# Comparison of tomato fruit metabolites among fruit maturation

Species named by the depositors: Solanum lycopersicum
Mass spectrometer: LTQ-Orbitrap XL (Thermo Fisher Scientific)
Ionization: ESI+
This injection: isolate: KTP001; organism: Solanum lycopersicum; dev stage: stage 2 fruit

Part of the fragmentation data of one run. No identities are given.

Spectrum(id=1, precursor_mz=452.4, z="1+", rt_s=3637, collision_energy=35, peak_list={239.0: 25, 434.9: 100})

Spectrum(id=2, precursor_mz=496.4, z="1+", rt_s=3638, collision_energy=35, peak_list={283.1: 81, 479.0: 100})

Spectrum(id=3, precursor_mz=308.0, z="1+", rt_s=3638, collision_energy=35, peak_list={201.9: 15, 207.9: 4, 243.9: 56, 245.0: 8, 265.8: 41, 279.9: 92, 290.0: 7, 307.9: 100})

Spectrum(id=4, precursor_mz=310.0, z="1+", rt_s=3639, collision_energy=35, peak_list={201.9: 6, 203.9: 10, 243.9: 17, 245.9: 33, 247.1: 4, 267.9: 46, 281.9: 100, 292.1: 8, 309.9: 98})

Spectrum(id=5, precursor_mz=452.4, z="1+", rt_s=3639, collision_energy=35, peak_list={239.0: 27, 434.9: 100})

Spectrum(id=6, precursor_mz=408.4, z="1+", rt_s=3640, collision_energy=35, peak_list={195.0: 4, 391.0: 100})

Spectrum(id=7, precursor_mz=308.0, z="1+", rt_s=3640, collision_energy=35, peak_list={202.0: 14, 207.9: 4, 209.1: 4, 244.0: 56, 245.1: 7, 265.8: 44, 279.9: 94, 290.0: 8, 308.0: 100})

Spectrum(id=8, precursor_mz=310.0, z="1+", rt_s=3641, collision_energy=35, peak_list={201.9: 5, 203.9: 9, 243.9: 18, 245.3: 4, 245.9: 35, 267.9: 42, 281.9: 99, 291.9: 9, 309.9: 100})

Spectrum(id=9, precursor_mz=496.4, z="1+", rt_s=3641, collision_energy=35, peak_list={283.1: 83, 479.0: 100})

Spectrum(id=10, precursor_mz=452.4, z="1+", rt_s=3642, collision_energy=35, peak_list={239.0: 27, 435.0: 100})

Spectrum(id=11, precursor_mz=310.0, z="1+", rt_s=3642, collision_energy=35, peak_list={201.9: 6, 203.8: 10, 243.9: 15, 246.0: 35, 246.9: 5, 267.9: 42, 281.9: 100, 292.0: 8, 309.9: 97})

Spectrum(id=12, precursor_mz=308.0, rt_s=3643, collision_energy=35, peak_list={202.0: 15, 207.9: 4, 209.0: 4, 243.9: 55, 245.0: 7, 265.9: 42, 279.9: 88, 290.2: 6, 307.9: 100})

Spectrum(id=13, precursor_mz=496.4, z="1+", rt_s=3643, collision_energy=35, peak_list={283.0: 88, 478.5: 14, 479.1: 100})

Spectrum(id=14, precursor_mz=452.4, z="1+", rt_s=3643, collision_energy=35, peak_list={239.0: 26, 435.0: 100})

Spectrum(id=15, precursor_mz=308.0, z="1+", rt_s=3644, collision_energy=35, peak_list={201.9: 15, 208.0: 5, 209.0: 5, 243.9: 56, 245.0: 8, 265.8: 47, 279.9: 95, 290.1: 9, 307.9: 100})

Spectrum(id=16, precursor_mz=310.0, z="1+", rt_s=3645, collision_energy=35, peak_list={201.9: 6, 203.8: 9, 243.9: 20, 245.2: 5, 245.9: 36, 247.0: 5, 267.9: 44, 281.9: 97, 292.0: 7, 309.9: 100})

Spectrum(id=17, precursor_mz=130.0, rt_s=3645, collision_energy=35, peak_list={83.8: 27, 109.8: 2, 112.0: 1, 121.4: 3, 129.8: 100})

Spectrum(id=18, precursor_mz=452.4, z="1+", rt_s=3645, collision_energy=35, peak_list={239.0: 28, 435.0: 100})

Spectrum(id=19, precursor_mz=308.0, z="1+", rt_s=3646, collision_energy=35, peak_list={201.8: 14, 208.0: 5, 208.9: 6, 243.9: 57, 245.0: 8, 265.8: 44, 279.9: 100, 290.0: 8, 307.9: 100})

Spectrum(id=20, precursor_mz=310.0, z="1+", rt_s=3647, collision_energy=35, peak_list={202.0: 6, 203.9: 12, 244.0: 20, 245.3: 5, 245.9: 35, 267.8: 43, 281.9: 98, 292.1: 7, 310.0: 100})

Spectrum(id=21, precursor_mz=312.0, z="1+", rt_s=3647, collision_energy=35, peak_list={113.8: 6, 203.8: 10, 205.8: 6, 245.9: 30, 247.0: 5, 248.0: 20, 267.0: 6, 269.8: 45, 283.9: 100, 293.8: 14, 295.0: 6, 311.9: 85})

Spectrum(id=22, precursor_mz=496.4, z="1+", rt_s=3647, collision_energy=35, peak_list={283.1: 100, 478.5: 20, 479.1: 97})

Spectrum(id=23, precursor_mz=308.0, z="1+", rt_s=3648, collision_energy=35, peak_list={201.9: 15, 208.0: 4, 209.0: 4, 243.9: 62, 245.0: 7, 265.9: 43, 280.0: 100, 290.0: 9, 308.0: 98})

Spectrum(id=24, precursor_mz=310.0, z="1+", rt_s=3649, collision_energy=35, peak_list={201.8: 6, 203.9: 10, 243.9: 21, 245.9: 38, 247.0: 5, 267.8: 46, 281.9: 96, 292.2: 7, 310.0: 100})

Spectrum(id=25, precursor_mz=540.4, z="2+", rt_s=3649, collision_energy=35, peak_list={327.2: 100, 509.5: 4, 523.0: 53, 736.3: 36})

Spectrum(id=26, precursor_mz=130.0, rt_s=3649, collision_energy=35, peak_list={83.8: 28, 109.9: 2, 111.8: 1, 121.4: 2, 129.9: 100})

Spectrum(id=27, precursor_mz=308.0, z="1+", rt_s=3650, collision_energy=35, peak_list={202.0: 13, 209.0: 5, 244.0: 57, 245.1: 6, 265.9: 39, 279.9: 99, 290.1: 9, 307.9: 100})

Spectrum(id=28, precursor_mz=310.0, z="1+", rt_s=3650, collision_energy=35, peak_list={201.9: 5, 203.9: 10, 244.0: 18, 245.9: 34, 267.8: 43, 281.9: 100, 292.1: 6, 310.0: 94})

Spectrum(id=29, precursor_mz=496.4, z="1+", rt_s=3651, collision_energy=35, peak_list={283.0: 88, 479.0: 100})

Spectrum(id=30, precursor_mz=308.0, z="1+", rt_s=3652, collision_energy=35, peak_list={201.9: 16, 208.0: 5, 243.9: 59, 245.0: 9, 265.9: 43, 279.9: 94, 290.0: 8, 307.9: 100})

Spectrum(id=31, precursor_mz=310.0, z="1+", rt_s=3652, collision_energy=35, peak_list={201.9: 4, 204.0: 9, 243.9: 19, 246.0: 34, 247.0: 6, 267.8: 43, 281.9: 94, 292.0: 9, 310.0: 100})

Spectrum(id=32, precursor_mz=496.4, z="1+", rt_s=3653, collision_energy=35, peak_list={283.1: 81, 478.9: 100})

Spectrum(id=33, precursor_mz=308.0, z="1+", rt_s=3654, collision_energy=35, peak_list={201.9: 14, 207.9: 4, 243.9: 49, 245.0: 6, 265.8: 41, 279.9: 90, 290.0: 6, 307.9: 100})

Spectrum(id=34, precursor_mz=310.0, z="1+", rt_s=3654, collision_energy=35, peak_list={202.0: 4, 203.9: 9, 244.0: 18, 245.9: 36, 247.0: 6, 267.9: 43, 281.9: 90, 292.0: 9, 309.9: 100})

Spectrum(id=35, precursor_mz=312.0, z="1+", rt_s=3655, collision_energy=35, peak_list={204.0: 8, 205.9: 6, 210.1: 4, 246.0: 39, 247.9: 16, 269.7: 45, 270.9: 4, 283.9: 100, 294.0: 14, 294.9: 5, 311.9: 77})

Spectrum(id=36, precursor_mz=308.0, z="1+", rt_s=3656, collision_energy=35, peak_list={174.9: 4, 201.9: 16, 208.0: 4, 209.0: 4, 243.9: 57, 245.1: 9, 265.9: 42, 279.9: 100, 290.0: 7, 307.9: 100})

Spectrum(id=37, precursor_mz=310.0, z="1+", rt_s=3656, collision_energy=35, peak_list={201.9: 5, 203.7: 10, 208.1: 4, 244.0: 17, 246.0: 38, 246.9: 5, 267.8: 43, 281.9: 91, 292.1: 7, 309.9: 100})

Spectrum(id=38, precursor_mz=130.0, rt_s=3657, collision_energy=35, peak_list={83.9: 27, 110.0: 1, 111.9: 1, 121.4: 2, 129.8: 100})

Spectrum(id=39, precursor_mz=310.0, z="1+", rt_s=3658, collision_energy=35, peak_list={201.9: 5, 203.8: 10, 244.0: 19, 245.3: 5, 245.9: 33, 247.1: 5, 267.8: 41, 281.9: 100, 292.0: 9, 309.9: 98})

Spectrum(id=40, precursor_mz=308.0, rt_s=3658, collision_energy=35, peak_list={201.8: 12, 209.0: 5, 243.9: 58, 245.0: 6, 265.8: 45, 279.9: 94, 290.1: 10, 307.9: 100})

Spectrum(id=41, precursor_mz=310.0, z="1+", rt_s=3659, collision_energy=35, peak_list={201.9: 5, 203.9: 10, 244.0: 17, 245.9: 38, 247.0: 5, 267.8: 47, 281.9: 100, 292.0: 9, 309.9: 99})

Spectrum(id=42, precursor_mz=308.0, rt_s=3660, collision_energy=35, peak_list={201.8: 15, 209.0: 6, 243.9: 55, 245.0: 7, 265.8: 45, 279.9: 97, 290.0: 8, 307.9: 100})

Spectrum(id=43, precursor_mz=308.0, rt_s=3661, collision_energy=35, peak_list={201.9: 13, 207.9: 5, 209.0: 5, 243.9: 55, 244.9: 7, 265.8: 42, 279.9: 100, 290.1: 6, 307.9: 99})

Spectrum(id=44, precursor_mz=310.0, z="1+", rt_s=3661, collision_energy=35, peak_list={201.9: 4, 203.8: 10, 243.9: 16, 245.0: 4, 245.9: 31, 246.8: 5, 267.9: 43, 281.9: 91, 292.1: 7, 309.9: 100})

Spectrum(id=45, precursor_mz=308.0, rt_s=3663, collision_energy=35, peak_list={201.9: 15, 207.9: 5, 209.0: 5, 243.9: 55, 244.9: 8, 265.8: 43, 279.9: 94, 290.1: 10, 307.9: 100})

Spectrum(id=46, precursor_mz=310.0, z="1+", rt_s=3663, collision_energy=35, peak_list={203.9: 9, 243.9: 19, 245.9: 39, 246.9: 6, 267.8: 43, 282.0: 100, 292.0: 8, 309.9: 99})

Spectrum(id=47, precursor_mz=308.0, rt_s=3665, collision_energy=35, peak_list={201.9: 16, 208.0: 4, 209.0: 5, 243.9: 53, 244.9: 8, 265.9: 40, 279.9: 91, 290.1: 7, 307.9: 100})

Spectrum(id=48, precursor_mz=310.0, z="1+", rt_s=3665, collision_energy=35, peak_list={202.0: 5, 203.8: 11, 209.0: 4, 244.0: 16, 246.0: 36, 267.8: 42, 281.9: 96, 292.1: 6, 309.9: 100})

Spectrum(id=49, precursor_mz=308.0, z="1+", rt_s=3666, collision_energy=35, peak_list={201.8: 14, 209.1: 4, 243.9: 52, 245.0: 7, 265.9: 43, 279.9: 100, 290.1: 10, 307.9: 95})

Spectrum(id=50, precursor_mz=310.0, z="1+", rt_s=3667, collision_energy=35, peak_list={201.9: 5, 203.8: 9, 243.9: 19, 245.9: 37, 267.9: 41, 281.9: 95, 292.0: 9, 309.9: 100})

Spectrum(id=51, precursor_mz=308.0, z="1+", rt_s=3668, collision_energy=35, peak_list={201.8: 14, 208.0: 4, 209.0: 6, 243.9: 58, 245.1: 7, 265.8: 49, 279.9: 91, 290.1: 7, 307.9: 100})

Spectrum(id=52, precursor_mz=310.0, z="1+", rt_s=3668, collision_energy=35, peak_list={201.8: 4, 203.9: 9, 244.0: 22, 245.9: 38, 246.9: 6, 267.9: 44, 281.9: 100, 291.9: 8, 310.0: 100})

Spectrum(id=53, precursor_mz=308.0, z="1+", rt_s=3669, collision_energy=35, peak_list={201.8: 14, 244.0: 55, 244.9: 10, 265.8: 40, 279.8: 95, 290.1: 7, 307.9: 100})

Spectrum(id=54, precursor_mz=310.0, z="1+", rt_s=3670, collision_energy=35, peak_list={201.8: 6, 204.0: 10, 243.9: 20, 245.9: 38, 246.9: 5, 267.8: 42, 281.9: 100, 292.0: 8, 309.9: 97})

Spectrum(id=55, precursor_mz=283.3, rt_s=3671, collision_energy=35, peak_list={248.1: 65, 266.0: 100})

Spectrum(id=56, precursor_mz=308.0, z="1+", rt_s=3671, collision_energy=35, peak_list={202.0: 17, 207.9: 5, 209.0: 5, 243.9: 54, 245.0: 8, 265.8: 39, 279.8: 100, 290.0: 8, 307.9: 99})

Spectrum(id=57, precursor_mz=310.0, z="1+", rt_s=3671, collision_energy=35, peak_list={201.9: 5, 203.9: 9, 243.9: 18, 245.9: 36, 247.0: 4, 267.8: 42, 281.9: 99, 292.0: 8, 309.9: 100})

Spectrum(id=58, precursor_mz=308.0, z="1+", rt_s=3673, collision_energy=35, peak_list={201.9: 15, 208.0: 4, 243.9: 54, 245.0: 6, 265.9: 41, 279.9: 89, 290.0: 6, 307.9: 100})

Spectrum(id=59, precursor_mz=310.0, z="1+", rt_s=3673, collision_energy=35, peak_list={201.9: 5, 203.9: 10, 244.0: 17, 245.9: 37, 267.9: 41, 281.9: 100, 292.0: 9, 309.9: 98})

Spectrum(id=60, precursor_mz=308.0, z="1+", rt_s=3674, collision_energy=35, peak_list={201.8: 15, 208.0: 5, 209.0: 5, 243.9: 59, 245.0: 8, 265.8: 45, 279.8: 100, 290.1: 8, 307.9: 100})

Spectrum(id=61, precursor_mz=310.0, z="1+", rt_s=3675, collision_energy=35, peak_list={202.0: 5, 203.9: 9, 243.9: 19, 245.9: 39, 247.1: 4, 267.8: 42, 281.9: 100, 292.1: 6, 309.8: 99})

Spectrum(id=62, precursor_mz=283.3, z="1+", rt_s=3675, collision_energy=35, peak_list={248.1: 67, 266.1: 100})

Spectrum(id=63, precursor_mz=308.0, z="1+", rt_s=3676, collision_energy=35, peak_list={201.9: 15, 207.9: 5, 209.0: 4, 244.0: 54, 245.1: 8, 265.8: 43, 279.9: 100, 290.1: 8, 307.9: 100})

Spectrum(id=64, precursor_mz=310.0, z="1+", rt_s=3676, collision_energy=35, peak_list={202.0: 5, 203.9: 11, 244.0: 17, 246.0: 36, 247.0: 5, 267.9: 39, 281.9: 100, 292.1: 8, 309.9: 100})

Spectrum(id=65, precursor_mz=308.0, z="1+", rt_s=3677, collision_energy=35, peak_list={201.9: 14, 208.0: 6, 209.0: 6, 244.0: 54, 244.9: 7, 265.9: 43, 279.9: 97, 290.1: 6, 307.9: 100})

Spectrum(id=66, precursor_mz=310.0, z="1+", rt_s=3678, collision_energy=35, peak_list={201.9: 5, 203.8: 9, 243.9: 16, 245.1: 5, 245.9: 35, 247.0: 4, 267.8: 41, 281.8: 97, 292.1: 7, 309.9: 100})

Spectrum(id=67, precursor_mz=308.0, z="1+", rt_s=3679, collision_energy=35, peak_list={201.9: 15, 207.9: 4, 209.0: 6, 243.9: 54, 245.1: 7, 265.9: 41, 279.9: 100, 290.0: 8, 307.9: 95})

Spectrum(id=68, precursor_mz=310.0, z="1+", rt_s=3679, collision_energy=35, peak_list={201.9: 5, 203.9: 9, 243.9: 18, 245.2: 4, 246.0: 31, 247.0: 4, 267.8: 37, 281.9: 100, 292.1: 9, 309.8: 88})

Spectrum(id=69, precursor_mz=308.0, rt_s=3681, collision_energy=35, peak_list={201.8: 15, 209.1: 5, 243.9: 53, 245.0: 7, 265.8: 42, 279.9: 97, 290.1: 9, 307.9: 100})

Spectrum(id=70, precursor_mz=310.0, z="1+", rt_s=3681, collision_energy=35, peak_list={201.9: 5, 203.8: 9, 244.0: 17, 245.2: 5, 245.9: 35, 247.1: 6, 267.8: 43, 281.9: 94, 292.1: 6, 310.0: 100})

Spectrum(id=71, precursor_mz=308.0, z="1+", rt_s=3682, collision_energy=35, peak_list={201.9: 18, 207.9: 4, 209.0: 7, 243.9: 56, 244.9: 8, 265.8: 45, 279.9: 100, 290.1: 10, 307.9: 95})

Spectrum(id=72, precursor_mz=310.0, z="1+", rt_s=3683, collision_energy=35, peak_list={203.9: 10, 243.9: 18, 246.0: 37, 247.0: 4, 267.8: 39, 281.9: 97, 292.1: 6, 309.9: 100})

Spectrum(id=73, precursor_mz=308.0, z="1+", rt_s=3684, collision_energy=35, peak_list={202.0: 14, 208.9: 4, 243.9: 51, 245.0: 9, 265.9: 38, 279.9: 94, 290.1: 5, 307.9: 100})

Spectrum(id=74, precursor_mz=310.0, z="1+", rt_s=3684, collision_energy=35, peak_list={201.9: 5, 203.8: 9, 243.9: 19, 245.9: 37, 247.0: 5, 267.9: 43, 281.9: 91, 292.0: 6, 309.9: 100})

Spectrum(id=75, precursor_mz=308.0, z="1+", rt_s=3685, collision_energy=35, peak_list={201.8: 16, 208.0: 5, 209.0: 4, 244.0: 55, 245.0: 8, 266.0: 41, 279.9: 100, 290.0: 8, 307.9: 96})

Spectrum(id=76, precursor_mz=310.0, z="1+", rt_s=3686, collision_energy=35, peak_list={201.8: 4, 203.9: 10, 243.9: 14, 245.2: 5, 246.0: 33, 247.1: 5, 267.8: 46, 281.9: 100, 292.0: 11, 309.9: 98})

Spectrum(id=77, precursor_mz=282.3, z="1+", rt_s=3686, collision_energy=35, peak_list={185.1: 4, 199.1: 4, 247.2: 4, 248.1: 75, 265.3: 22, 266.1: 100})

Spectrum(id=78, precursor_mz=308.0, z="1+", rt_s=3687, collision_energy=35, peak_list={201.9: 14, 209.1: 6, 243.9: 53, 245.1: 8, 265.8: 43, 280.0: 99, 290.1: 8, 308.0: 100})

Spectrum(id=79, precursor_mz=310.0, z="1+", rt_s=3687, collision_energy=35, peak_list={201.9: 6, 203.8: 10, 244.0: 19, 245.9: 42, 246.9: 5, 267.9: 41, 281.9: 100, 291.9: 10, 310.0: 100})

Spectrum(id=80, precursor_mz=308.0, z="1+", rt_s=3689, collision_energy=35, peak_list={201.9: 15, 208.0: 4, 208.9: 4, 243.9: 56, 245.0: 7, 265.8: 37, 279.9: 91, 290.1: 7, 308.0: 100})

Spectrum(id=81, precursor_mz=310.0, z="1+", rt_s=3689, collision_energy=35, peak_list={201.9: 6, 203.9: 9, 244.0: 17, 245.1: 5, 246.0: 36, 247.1: 4, 267.8: 44, 281.9: 95, 291.9: 8, 309.9: 100})

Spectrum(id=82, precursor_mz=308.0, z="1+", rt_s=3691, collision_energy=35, peak_list={201.9: 13, 208.0: 5, 209.0: 4, 243.9: 54, 244.9: 8, 265.8: 39, 279.9: 95, 290.0: 9, 307.9: 100})

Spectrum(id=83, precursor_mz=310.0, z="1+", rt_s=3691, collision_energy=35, peak_list={201.9: 5, 203.9: 8, 243.9: 17, 246.0: 35, 246.9: 4, 267.8: 42, 281.9: 95, 292.0: 8, 309.9: 100})

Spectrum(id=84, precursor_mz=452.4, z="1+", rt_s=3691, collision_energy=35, peak_list={239.0: 17, 435.0: 100})

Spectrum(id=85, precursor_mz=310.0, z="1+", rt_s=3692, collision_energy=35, peak_list={201.9: 4, 203.9: 8, 244.0: 17, 245.9: 33, 246.9: 5, 267.8: 44, 281.9: 94, 292.2: 5, 309.9: 100})

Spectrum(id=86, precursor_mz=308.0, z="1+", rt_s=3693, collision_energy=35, peak_list={201.9: 12, 207.9: 4, 208.9: 5, 243.9: 49, 245.0: 9, 265.9: 42, 279.9: 87, 290.1: 8, 307.9: 100})

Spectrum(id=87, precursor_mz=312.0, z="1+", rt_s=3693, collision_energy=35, peak_list={203.8: 10, 205.9: 6, 245.9: 28, 246.9: 6, 247.9: 16, 269.8: 34, 283.9: 99, 294.1: 11, 295.0: 5, 311.9: 100})

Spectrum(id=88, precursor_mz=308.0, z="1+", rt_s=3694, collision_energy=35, peak_list={201.8: 12, 209.0: 4, 243.9: 49, 245.0: 9, 265.8: 44, 279.9: 95, 290.0: 8, 307.9: 100})

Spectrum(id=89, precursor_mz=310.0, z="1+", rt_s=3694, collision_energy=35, peak_list={201.9: 5, 203.9: 9, 243.9: 18, 245.9: 39, 247.1: 5, 267.9: 38, 281.9: 100, 292.0: 7, 309.9: 100})

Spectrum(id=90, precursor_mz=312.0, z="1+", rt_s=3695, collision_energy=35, peak_list={113.9: 6, 204.0: 11, 205.8: 5, 245.9: 40, 247.1: 6, 248.0: 18, 269.8: 48, 283.8: 100, 293.9: 11, 311.9: 87})

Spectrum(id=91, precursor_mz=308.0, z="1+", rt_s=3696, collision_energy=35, peak_list={201.8: 13, 209.1: 4, 244.0: 55, 245.0: 6, 265.9: 36, 279.9: 91, 289.9: 6, 307.9: 100})
